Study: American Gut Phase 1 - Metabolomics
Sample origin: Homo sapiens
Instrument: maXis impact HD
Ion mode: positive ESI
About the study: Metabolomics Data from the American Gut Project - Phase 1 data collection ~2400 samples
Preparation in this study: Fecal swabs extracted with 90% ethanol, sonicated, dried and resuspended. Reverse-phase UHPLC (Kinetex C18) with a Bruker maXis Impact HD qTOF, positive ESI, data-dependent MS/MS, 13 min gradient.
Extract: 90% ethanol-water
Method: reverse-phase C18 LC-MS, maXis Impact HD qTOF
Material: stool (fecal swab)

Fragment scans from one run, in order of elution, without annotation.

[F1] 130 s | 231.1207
- mz=139.077 int=8
- mz=170.118 int=5
- mz=171.097 int=8
- mz=173.130 int=5
- mz=177.100 int=8
- mz=185.104 int=8
- mz=186.089 int=5
- mz=194.047 int=10
- mz=195.137 int=7
- mz=207.936 int=7
- mz=213.101 int=6
- mz=222.929 int=9
- mz=228.003 int=7
- mz=228.146 int=7
- mz=231.123 int=100

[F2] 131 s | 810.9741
- mz=126.056 int=18
- mz=128.069 int=24
- mz=138.054 int=47
- mz=140.040 int=11
- mz=168.065 int=12
- mz=170.081 int=76
- mz=186.077 int=18
- mz=188.092 int=100
- mz=189.095 int=13
- mz=204.087 int=14
- mz=205.083 int=9
- mz=206.103 int=17
- mz=218.066 int=31
- mz=405.148 int=18
- mz=421.145 int=24
- mz=441.207 int=8
- mz=514.683 int=11
- mz=608.224 int=36
- mz=608.723 int=10
- mz=609.233 int=21
- mz=749.298 int=10
- mz=810.984 int=17

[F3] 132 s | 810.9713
- mz=126.056 int=15
- mz=128.071 int=17
- mz=130.078 int=6
- mz=138.055 int=49
- mz=146.080 int=6
- mz=168.063 int=14
- mz=170.080 int=48
- mz=171.087 int=9
- mz=188.091 int=100
- mz=189.088 int=9
- mz=200.059 int=5
- mz=204.087 int=8
- mz=218.070 int=5
- mz=229.124 int=5
- mz=274.059 int=5
- mz=405.147 int=11
- mz=421.141 int=31
- mz=478.668 int=6
- mz=549.480 int=6
- mz=608.230 int=39
- mz=609.239 int=7
- mz=810.976 int=12

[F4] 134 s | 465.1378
- mz=114.093 int=8
- mz=148.062 int=6
- mz=151.097 int=7
- mz=160.071 int=6
- mz=175.044 int=6
- mz=187.093 int=6
- mz=225.021 int=8
- mz=257.080 int=7
- mz=270.145 int=6
- mz=284.043 int=8
- mz=304.148 int=10
- mz=305.061 int=6
- mz=313.151 int=6
- mz=334.140 int=7
- mz=408.986 int=6
- mz=412.328 int=8
- mz=417.229 int=8
- mz=433.684 int=7
- mz=462.161 int=6
- mz=463.179 int=8
- mz=463.242 int=10
- mz=465.140 int=100

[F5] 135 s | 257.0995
- mz=112.993 int=6
- mz=120.075 int=7
- mz=124.078 int=6
- mz=136.936 int=6
- mz=156.076 int=5
- mz=164.148 int=3
- mz=164.990 int=6
- mz=176.108 int=3
- mz=197.130 int=9
- mz=199.025 int=3
- mz=200.087 int=4
- mz=220.082 int=7
- mz=234.016 int=4
- mz=240.158 int=4
- mz=248.019 int=3
- mz=257.099 int=100

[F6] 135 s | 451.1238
- mz=87.051 int=6
- mz=120.082 int=7
- mz=136.043 int=7
- mz=147.073 int=7
- mz=158.084 int=7
- mz=187.097 int=7
- mz=274.931 int=7
- mz=322.650 int=9
- mz=331.142 int=9
- mz=351.154 int=8
- mz=356.727 int=7
- mz=370.107 int=8
- mz=397.664 int=9
- mz=413.207 int=12
- mz=435.182 int=8
- mz=435.853 int=7
- mz=436.217 int=10
- mz=448.219 int=10
- mz=449.093 int=8
- mz=449.152 int=10
- mz=449.190 int=9
- mz=451.119 int=100

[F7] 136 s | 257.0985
- mz=86.097 int=13
- mz=89.052 int=10
- mz=124.071 int=6
- mz=135.043 int=9
- mz=156.000 int=6
- mz=163.036 int=9
- mz=168.050 int=11
- mz=171.076 int=8
- mz=200.041 int=6
- mz=211.075 int=9
- mz=214.011 int=9
- mz=239.152 int=22
- mz=241.204 int=7
- mz=253.037 int=5
- mz=257.098 int=100

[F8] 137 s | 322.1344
- mz=262.132 int=5
- mz=319.135 int=6
- mz=320.139 int=100

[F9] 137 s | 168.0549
- mz=84.959 int=5
- mz=118.999 int=1
- mz=125.067 int=2
- mz=126.042 int=9
- mz=126.946 int=2
- mz=130.046 int=3
- mz=135.045 int=2
- mz=137.074 int=1
- mz=139.052 int=13
- mz=139.986 int=2
- mz=145.022 int=2
- mz=148.057 int=9
- mz=150.968 int=1
- mz=150.991 int=2
- mz=153.968 int=2
- mz=155.042 int=2
- mz=160.984 int=1
- mz=168.055 int=100

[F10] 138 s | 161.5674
- mz=91.024 int=6
- mz=104.033 int=12
- mz=115.007 int=10
- mz=119.006 int=5
- mz=126.046 int=32
- mz=132.106 int=14
- mz=135.049 int=15
- mz=137.010 int=16
- mz=139.051 int=100
- mz=145.020 int=24
- mz=147.043 int=7
- mz=148.031 int=8
- mz=148.057 int=28

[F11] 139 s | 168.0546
- mz=84.957 int=4
- mz=91.024 int=2
- mz=100.991 int=2
- mz=102.972 int=2
- mz=126.044 int=9
- mz=132.977 int=3
- mz=133.022 int=2
- mz=135.103 int=2
- mz=138.899 int=1
- mz=139.051 int=6
- mz=143.997 int=1
- mz=145.016 int=2
- mz=146.020 int=3
- mz=148.058 int=12
- mz=149.016 int=2
- mz=155.049 int=4
- mz=162.010 int=2
- mz=168.055 int=100

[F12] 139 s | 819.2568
- mz=126.118 int=9
- mz=185.054 int=7
- mz=199.070 int=16
- mz=202.083 int=12
- mz=268.098 int=12
- mz=277.101 int=7
- mz=286.099 int=14
- mz=294.146 int=11
- mz=314.100 int=8
- mz=348.902 int=8
- mz=400.146 int=16
- mz=428.138 int=22
- mz=434.152 int=7
- mz=483.230 int=8
- mz=556.208 int=14
- mz=607.229 int=8
- mz=653.993 int=10
- mz=688.250 int=9
- mz=721.268 int=9
- mz=722.282 int=9
- mz=736.246 int=8
- mz=819.261 int=100

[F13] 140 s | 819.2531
- mz=170.082 int=13
- mz=199.070 int=26
- mz=204.085 int=14
- mz=276.126 int=16
- mz=294.144 int=23
- mz=299.096 int=14
- mz=355.158 int=12
- mz=393.112 int=11
- mz=397.033 int=11
- mz=400.148 int=15
- mz=428.140 int=36
- mz=445.166 int=14
- mz=539.196 int=18
- mz=556.192 int=24
- mz=557.188 int=13
- mz=583.238 int=12
- mz=590.210 int=14
- mz=655.179 int=12
- mz=704.282 int=13
- mz=721.278 int=17
- mz=816.877 int=12
- mz=819.260 int=100

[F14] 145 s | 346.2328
- mz=89.059 int=45
- mz=133.086 int=43
- mz=177.113 int=20
- mz=221.138 int=5
- mz=327.201 int=100
- mz=328.204 int=33
- mz=329.206 int=5
- mz=344.228 int=7

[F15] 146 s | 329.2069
- mz=89.059 int=91
- mz=90.063 int=7
- mz=133.086 int=100
- mz=134.088 int=9
- mz=177.112 int=38
- mz=178.114 int=5
- mz=221.138 int=8
- mz=239.149 int=7
- mz=283.175 int=7
- mz=327.202 int=75

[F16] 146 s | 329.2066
- mz=89.059 int=90
- mz=90.063 int=5
- mz=133.086 int=100
- mz=134.089 int=9
- mz=177.112 int=41
- mz=178.116 int=6
- mz=221.139 int=7
- mz=239.148 int=7
- mz=283.175 int=8
- mz=327.201 int=94
- mz=329.206 int=4

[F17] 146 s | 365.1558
- mz=305.154 int=7
- mz=363.162 int=100
- mz=365.157 int=54

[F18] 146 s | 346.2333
- mz=89.059 int=41
- mz=133.086 int=43
- mz=134.090 int=4
- mz=177.112 int=18
- mz=183.078 int=9
- mz=221.138 int=5
- mz=239.149 int=4
- mz=327.201 int=100
- mz=328.205 int=30
- mz=329.206 int=5
- mz=344.229 int=6

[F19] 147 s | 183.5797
- mz=100.989 int=6
- mz=117.039 int=6
- mz=126.044 int=17
- mz=139.052 int=47
- mz=145.018 int=10
- mz=148.058 int=25
- mz=161.065 int=100
- mz=162.071 int=6
- mz=163.026 int=16
- mz=181.036 int=8

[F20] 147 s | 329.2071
- mz=89.059 int=91
- mz=90.063 int=6
- mz=133.086 int=100
- mz=134.089 int=11
- mz=177.112 int=42
- mz=178.115 int=6
- mz=221.138 int=8
- mz=239.148 int=7
- mz=283.176 int=7
- mz=327.202 int=91

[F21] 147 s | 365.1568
- mz=305.157 int=10
- mz=363.163 int=100
- mz=365.159 int=18

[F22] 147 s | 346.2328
- mz=89.059 int=47
- mz=90.063 int=4
- mz=133.086 int=47
- mz=134.090 int=5
- mz=177.113 int=19
- mz=183.078 int=5
- mz=221.139 int=5
- mz=327.202 int=100
- mz=328.205 int=28
- mz=329.207 int=6
- mz=344.226 int=6

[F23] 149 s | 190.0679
- mz=104.031 int=3
- mz=117.044 int=3
- mz=126.041 int=5
- mz=126.114 int=2
- mz=137.028 int=3
- mz=139.050 int=7
- mz=139.986 int=3
- mz=144.039 int=3
- mz=147.140 int=3
- mz=147.177 int=1
- mz=148.047 int=3
- mz=151.021 int=2
- mz=161.065 int=23
- mz=163.025 int=3
- mz=168.052 int=6
- mz=178.999 int=3
- mz=187.042 int=2
- mz=190.068 int=100

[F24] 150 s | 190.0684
- mz=104.028 int=7
- mz=110.106 int=6
- mz=111.120 int=5
- mz=115.149 int=11
- mz=120.078 int=6
- mz=139.050 int=32
- mz=161.065 int=37
- mz=162.065 int=7
- mz=163.105 int=9
- mz=168.053 int=9
- mz=176.040 int=6
- mz=177.013 int=7
- mz=182.041 int=7
- mz=190.067 int=100

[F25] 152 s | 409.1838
- mz=407.188 int=100
- mz=409.185 int=56

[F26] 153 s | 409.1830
- mz=407.189 int=63
- mz=409.184 int=100

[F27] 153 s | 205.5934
- mz=125.040 int=8
- mz=126.045 int=10
- mz=139.051 int=17
- mz=143.003 int=6
- mz=145.017 int=20
- mz=147.017 int=4
- mz=148.054 int=8
- mz=161.064 int=89
- mz=162.060 int=5
- mz=163.027 int=35
- mz=166.075 int=7
- mz=169.127 int=4
- mz=178.053 int=5
- mz=181.038 int=15
- mz=182.040 int=5
- mz=182.071 int=5
- mz=183.079 int=100
- mz=184.085 int=7
- mz=189.045 int=26

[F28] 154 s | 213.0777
- mz=84.044 int=6
- mz=116.962 int=9
- mz=132.960 int=7
- mz=134.974 int=9
- mz=138.028 int=7
- mz=139.050 int=7
- mz=147.037 int=40
- mz=150.129 int=6
- mz=155.052 int=8
- mz=160.044 int=8
- mz=161.048 int=6
- mz=161.063 int=6
- mz=168.052 int=6
- mz=176.984 int=7
- mz=177.041 int=7
- mz=182.058 int=15
- mz=183.069 int=8
- mz=190.064 int=13
- mz=202.996 int=9
- mz=204.072 int=14
- mz=205.012 int=28
- mz=213.076 int=100

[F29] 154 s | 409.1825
- mz=349.184 int=11
- mz=407.188 int=100
- mz=409.184 int=35

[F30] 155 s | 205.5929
- mz=139.051 int=18
- mz=145.016 int=14
- mz=148.057 int=8
- mz=161.065 int=48
- mz=162.062 int=4
- mz=163.031 int=6
- mz=181.040 int=13
- mz=183.077 int=100
- mz=184.077 int=8
- mz=189.043 int=17
